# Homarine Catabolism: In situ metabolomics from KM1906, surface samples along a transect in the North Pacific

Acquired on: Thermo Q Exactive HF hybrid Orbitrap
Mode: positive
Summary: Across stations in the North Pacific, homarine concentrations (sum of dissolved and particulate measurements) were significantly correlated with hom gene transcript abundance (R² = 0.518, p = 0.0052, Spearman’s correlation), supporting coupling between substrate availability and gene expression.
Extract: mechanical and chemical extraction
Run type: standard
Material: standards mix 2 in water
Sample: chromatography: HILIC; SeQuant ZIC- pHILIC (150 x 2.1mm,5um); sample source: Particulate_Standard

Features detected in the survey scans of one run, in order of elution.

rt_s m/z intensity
329 111.081 2.1e4
330 227.310 4.7e4
330 182.165 4.1e4
330 493.327 4.0e4
330 474.894 3.0e4
330 216.196 2.2e4
331 261.243 3.7e4
331 216.979 2.7e4
331 125.992 2.5e4
331 126.171 2.4e4
331 141.114 1.2e5
331 126.435 6.2e4
331 438.379 5.0e4
331 128.107 4.3e4
331 109.048 4.1e4
331 60.058 3.6e4
331 236.074 3.5e4
331 65.027 3.0e4
332 245.194 3.4e4
333 123.056 1.6e5
333 250.130 2.8e4
334 227.306 4.9e4
335 167.093 7.1e4
335 420.332 4.7e4
335 117.111 3.2e4
335 382.130 2.2e4
336 360.181 6.8e4
336 150.066 4.6e4
336 357.967 3.4e4
336 61.049 2.7e4
337 252.122 1.4e5
337 376.047 1.0e5
337 105.045 6.8e4
337 396.916 5.1e4
337 131.090 4.2e4
337 65.027 3.3e4
337 246.243 2.4e4
337 213.113 2.3e4
338 464.374 4.3e4
338 196.108 3.8e4
338 243.207 3.7e4
338 124.008 3.0e4
338 453.004 2.6e4
338 284.295 2.2e4
339 103.059 1.0e5
339 67.042 4.6e4
339 198.128 3.4e4
339 174.113 3.0e4
339 219.048 3.0e4
339 304.248 2.9e4
340 125.699 6.8e4
340 126.435 6.7e4
340 189.075 3.2e4
340 157.170 3.0e4
340 411.989 2.9e4
340 474.893 2.8e4
340 147.984 2.4e4
341 184.119 8.6e4
341 463.401 5.9e4
341 314.147 4.9e4
341 313.176 4.4e4
341 227.310 3.6e4
341 709.515 3.4e4
341 218.212 3.3e4
341 167.107 2.7e4
341 125.962 2.5e4
341 213.087 2.5e4
342 253.131 5.4e4
342 60.058 3.8e4
342 236.113 3.1e4
342 313.996 3.8e4
342 227.201 2.2e4
343 128.067 4.7e4
343 195.123 4.6e4
343 170.027 3.5e4
343 286.213 3.2e4
343 478.147 3.0e4
343 125.991 2.7e4
343 191.164 2.5e4
344 126.435 5.4e4
344 294.952 4.6e4
344 126.141 4.3e4
344 316.285 3.3e4
344 261.243 2.7e4
344 264.160 2.7e4
344 437.346 2.4e4
345 193.134 3.1e4
345 453.369 3.0e4
345 155.107 2.5e4
345 144.077 2.3e4
346 173.011 3.7e4
346 104.037 3.6e4
346 245.194 3.4e4
346 449.010 3.1e4
346 250.051 2.8e4
346 97.017 2.6e4
346 87.045 2.5e4
346 125.096 2.2e4
347 173.129 9.2e4
347 208.170 4.5e4
